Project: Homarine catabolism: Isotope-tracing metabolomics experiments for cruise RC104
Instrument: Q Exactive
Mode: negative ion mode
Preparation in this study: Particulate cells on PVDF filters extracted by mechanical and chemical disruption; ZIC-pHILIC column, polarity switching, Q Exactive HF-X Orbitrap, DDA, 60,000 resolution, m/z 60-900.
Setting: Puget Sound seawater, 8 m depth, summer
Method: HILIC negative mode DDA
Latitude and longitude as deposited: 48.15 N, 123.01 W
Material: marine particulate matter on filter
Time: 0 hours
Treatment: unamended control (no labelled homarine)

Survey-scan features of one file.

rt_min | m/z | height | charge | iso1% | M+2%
9.09 | 172.0619 | 2.7e4 | - | - | -
9.09 | 164.0455 | 2.1e4 | - | - | -
9.09 | 152.0342 | 1.6e4 | - | - | -
9.11 | 61.0051 | 1.7e4 | - | - | -
9.11 | 310.6739 | 1.4e4 | - | - | -
9.11 | 123.6809 | 1.3e4 | - | - | -
9.11 | 393.6641 | 1.3e4 | - | - | -
9.13 | 212.2381 | 2.2e4 | - | - | -
9.13 | 252.8902 | 1.6e4 | - | - | -
9.13 | 200.0933 | 1.2e4 | - | - | -
9.13 | 156.0556 | 1.2e4 | - | - | -
9.15 | 226.7603 | 7.0e4 | - | - | -
9.15 | 116.0704 | 3.6e4 | - | - | -
9.15 | 164.0819 | 1.8e4 | - | - | -
9.15 | 171.1382 | 1.7e4 | - | - | -
9.17 | 157.0509 | 7.6e4 | - | - | -
9.17 | 118.0398 | 7.6e4 | - | - | -
9.17 | 186.0776 | 5.5e4 | - | - | -
9.17 | 175.0616 | 3.8e4 | - | - | -
9.17 | 173.0824 | 3.1e4 | - | - | -
9.17 | 160.0507 | 2.7e4 | - | - | -
9.17 | 189.0773 | 2.5e4 | - | - | -
9.17 | 165.0772 | 2.3e4 | - | - | -
9.17 | 216.0883 | 2.2e4 | - | - | -
9.17 | 146.0348 | 2.1e4 | - | - | -
9.17 | 206.1623 | 2.0e4 | - | - | -
9.17 | 185.0823 | 1.9e4 | - | - | -
9.17 | 146.0964 | 1.7e4 | - | - | -
9.17 | 158.8501 | 1.2e4 | - | - | -
9.17 | 188.9535 | 1.2e4 | - | - | -
9.19 | 212.1323 | 3.7e4 | - | - | -
9.19 | 152.0454 | 1.6e4 | - | - | -
9.19 | 118.9101 | 1.4e4 | - | - | -
9.22 | 169.8486 | 5.9e4 | - | - | -
9.22 | 194.8991 | 3.3e4 | - | - | -
9.22 | 61.0018 | 2.5e4 | - | - | -
9.22 | 155.9993 | 2.4e4 | - | - | -
9.22 | 115.0388 | 1.6e4 | - | - | -
9.24 | 206.9517 | 2.0e4 | - | - | -
9.24 | 173.9767 | 1.4e4 | - | - | -
9.24 | 94.9629 | 1.2e4 | - | - | -
9.26 | 80.9021 | 1.4e4 | - | - | -
9.27 | 211.2784 | 5.0e4 | - | - | -
9.27 | 134.9593 | 4.7e4 | - | - | -
9.27 | 119.0602 | 2.1e4 | - | - | -
9.27 | 277.7576 | 1.9e4 | - | - | -
9.27 | 120.9081 | 1.4e4 | - | - | -
9.27 | 94.9915 | 1.3e4 | - | - | -
9.29 | 111.0551 | 6.9e4 | - | - | -
9.29 | 107.0238 | 5.8e4 | - | - | -
9.29 | 172.9759 | 5.3e4 | - | - | -
9.29 | 66.0084 | 4.6e4 | - | - | -
9.29 | 125.0344 | 3.3e4 | - | - | -
9.29 | 96.9104 | 2.8e4 | - | - | -
9.29 | 116.0241 | 2.7e4 | - | - | -
9.29 | 173.0460 | 2.7e4 | - | - | -
9.29 | 110.0428 | 2.5e4 | - | - | -
9.29 | 96.9835 | 2.4e4 | - | - | -
9.29 | 192.9717 | 2.3e4 | - | - | -
9.29 | 123.0187 | 2.1e4 | - | - | -
9.29 | 113.0343 | 2.1e4 | - | - | -
9.29 | 93.0164 | 2.0e4 | - | - | -
9.29 | 127.0499 | 1.9e4 | - | - | -
9.29 | 254.8879 | 1.9e4 | - | - | -
9.29 | 108.0384 | 1.8e4 | - | - | -
9.29 | 234.8920 | 1.8e4 | - | - | -
9.29 | 104.0241 | 1.5e4 | - | - | -
9.29 | 140.0454 | 1.5e4 | - | - | -
9.29 | 135.0301 | 1.4e4 | - | - | -
9.29 | 121.0031 | 1.4e4 | - | - | -
9.29 | 310.6739 | 1.4e4 | - | - | -
9.32 | 133.9839 | 5.8e4 | - | - | -
9.32 | 228.0694 | 2.0e4 | - | - | -
9.32 | 94.0285 | 1.9e4 | - | - | -
9.32 | 190.0725 | 1.9e4 | - | - | -
9.32 | 117.0908 | 1.8e4 | - | - | -
9.32 | 142.9620 | 1.7e4 | - | - | -
9.32 | 187.0616 | 1.6e4 | - | - | -
9.33 | 198.9553 | 3.0e4 | - | - | -
9.33 | 61.0041 | 2.4e4 | - | - | -
9.33 | 236.8899 | 2.2e4 | - | - | -
9.33 | 191.9747 | 1.6e4 | - | - | -
9.33 | 123.6821 | 1.3e4 | - | - | -
9.35 | 148.9608 | 6.3e4 | - | - | -
9.35 | 336.3267 | 1.7e4 | - | - | -
9.35 | 94.0033 | 1.7e4 | - | - | -
9.35 | 238.9481 | 1.5e4 | - | - | -
9.35 | 96.9343 | 1.2e4 | - | - | -
9.38 | 256.9463 | 1.9e4 | - | - | -
9.38 | 101.0343 | 1.4e4 | - | - | -
9.38 | 81.1038 | 1.2e4 | - | - | -
9.40 | 147.0665 | 5.5e4 | - | - | -
9.40 | 144.0556 | 4.0e4 | - | - | -
9.40 | 153.0658 | 2.0e4 | - | - | -
9.40 | 61.0034 | 1.6e4 | - | - | -
9.40 | 202.0727 | 1.3e4 | - | - | -
9.42 | 212.1231 | 2.0e4 | - | - | -
9.42 | 125.8985 | 1.9e4 | - | - | -
9.42 | 156.9384 | 1.3e4 | - | - | -
9.44 | 211.2795 | 4.5e4 | - | - | -
9.44 | 212.2365 | 4.4e4 | - | - | -
9.44 | 190.9741 | 4.0e4 | - | - | -
9.44 | 212.0176 | 3.9e4 | - | - | -
9.46 | 141.0002 | 6.7e4 | - | - | -
9.46 | 134.9807 | 5.6e4 | - | - | -
9.46 | 121.0282 | 4.4e4 | - | - | -
9.46 | 123.9008 | 3.1e4 | - | - | -
9.46 | 112.9843 | 1.8e4 | - | - | -
9.46 | 287.7050 | 1.3e4 | - | - | -
9.48 | 258.7327 | 3.2e4 | - | - | -
9.48 | 254.7340 | 2.2e4 | - | - | -
9.48 | 113.0343 | 1.6e4 | - | - | -
9.48 | 248.9729 | 1.6e4 | - | - | -
9.50 | 259.7312 | 7.9e4 | - | - | -
9.50 | 257.7333 | 7.9e4 | - | - | -
9.50 | 252.7361 | 6.5e4 | - | - | -
9.50 | 107.0237 | 4.9e4 | - | - | -
9.50 | 248.7406 | 4.2e4 | - | - | -
9.50 | 165.0183 | 4.0e4 | - | - | -
9.50 | 163.8954 | 3.3e4 | - | - | -
9.50 | 239.7599 | 3.3e4 | - | - | -
9.50 | 119.0238 | 2.3e4 | - | - | -
9.50 | 190.9421 | 2.0e4 | - | - | -
9.50 | 200.0933 | 1.7e4 | - | - | -
9.50 | 212.0249 | 1.6e4 | - | - | -
9.50 | 171.1381 | 1.6e4 | - | - | -
9.50 | 282.0840 | 1.3e4 | - | - | -
9.52 | 114.0547 | 6.9e4 | - | - | -
9.52 | 61.0177 | 6.0e4 | - | - | -
9.52 | 241.7574 | 4.0e4 | - | - | -
9.52 | 243.7547 | 3.2e4 | - | - | -
9.52 | 262.7281 | 3.2e4 | - | - | -
9.52 | 260.7301 | 3.1e4 | - | - | -
9.52 | 136.8617 | 2.8e4 | - | - | -
9.52 | 182.8096 | 1.7e4 | - | - | -
9.54 | 180.8119 | 4.2e4 | - | - | -
9.54 | 298.6866 | 2.7e4 | - | - | -
9.54 | 296.6886 | 2.3e4 | - | - | -
9.54 | 261.7288 | 2.2e4 | - | - | -
9.54 | 211.9128 | 2.0e4 | - | - | -
9.56 | 255.7353 | 3.5e4 | - | - | -
9.56 | 140.8714 | 2.7e4 | - | - | -
9.56 | 123.0188 | 2.2e4 | - | - | -
9.56 | 66.0084 | 1.9e4 | - | - | -
9.56 | 151.0502 | 1.9e4 | - | - | -
9.56 | 173.0460 | 1.7e4 | - | - | -
9.56 | 239.1396 | 1.6e4 | - | - | -
9.56 | 152.0455 | 1.6e4 | - | - | -
9.59 | 208.7857 | 6.0e4 | - | - | -
9.59 | 163.0615 | 5.1e4 | - | - | -
9.59 | 226.8791 | 3.0e4 | - | - | -
9.59 | 212.7848 | 1.9e4 | - | - | -
9.59 | 89.0131 | 1.4e4 | - | - | -
9.59 | 169.0972 | 1.2e4 | - | - | -
9.61 | 213.7833 | 6.8e4 | - | - | -
9.61 | 211.7857 | 5.1e4 | - | - | -
9.61 | 210.9491 | 4.1e4 | - | - | -
9.61 | 214.7825 | 2.8e4 | - | - | -
9.61 | 228.8768 | 2.6e4 | - | - | -
9.61 | 94.9629 | 1.2e4 | - | - | -
9.63 | 215.7806 | 3.6e4 | - | - | -
9.63 | 216.7800 | 2.6e4 | - | - | -
9.63 | 84.0190 | 1.5e4 | - | - | -
9.63 | 198.8077 | 1.4e4 | - | - | -
9.63 | 208.9405 | 1.4e4 | - | - | -
9.63 | 120.0191 | 1.2e4 | - | - | -
9.63 | 132.0191 | 1.2e4 | - | - | -
9.65 | 252.7391 | 2.7e4 | - | - | -
9.65 | 203.8549 | 2.4e4 | - | - | -
9.65 | 154.8744 | 2.0e4 | - | - | -
9.65 | 208.9084 | 1.6e4 | - | - | -
9.65 | 228.9038 | 1.2e4 | - | - | -
9.67 | 217.7783 | 1.7e4 | - | - | -
9.67 | 61.0205 | 1.6e4 | - | - | -
9.67 | 93.0438 | 1.4e4 | - | - | -
9.67 | 132.9513 | 1.3e4 | - | - | -
9.69 | 156.8724 | 3.0e4 | - | - | -
9.69 | 152.9467 | 2.6e4 | - | - | -
9.69 | 205.9001 | 2.6e4 | - | - | -
9.69 | 96.9207 | 2.5e4 | - | - | -
9.71 | 150.9494 | 5.0e4 | - | - | -
9.71 | 220.7859 | 3.4e4 | - | - | -
9.71 | 164.8381 | 3.0e4 | - | - | -
9.71 | 206.7913 | 2.0e4 | - | - | -
9.71 | 76.9576 | 1.8e4 | - | - | -
9.71 | 116.8916 | 1.3e4 | - | - | -
9.73 | 136.8763 | 8.4e4 | - | - | -
9.73 | 201.8578 | 6.7e4 | - | - | -
9.73 | 199.8597 | 5.9e4 | - | - | -
9.73 | 186.9238 | 3.6e4 | - | - | -
9.73 | 151.9502 | 1.7e4 | - | - | -
9.75 | 211.2787 | 4.2e4 | - | - | -
9.77 | 216.7905 | 2.1e4 | - | - | -
9.77 | 187.0617 | 1.8e4 | - | - | -
9.77 | 185.0824 | 1.2e4 | - | - | -
9.79 | 136.8905 | 4.1e4 | - | - | -
9.79 | 114.8943 | 2.7e4 | - | - | -
9.79 | 154.0863 | 1.9e4 | - | - | -
9.79 | 118.9505 | 1.9e4 | - | - | -
9.82 | 218.7883 | 4.6e4 | - | - | -
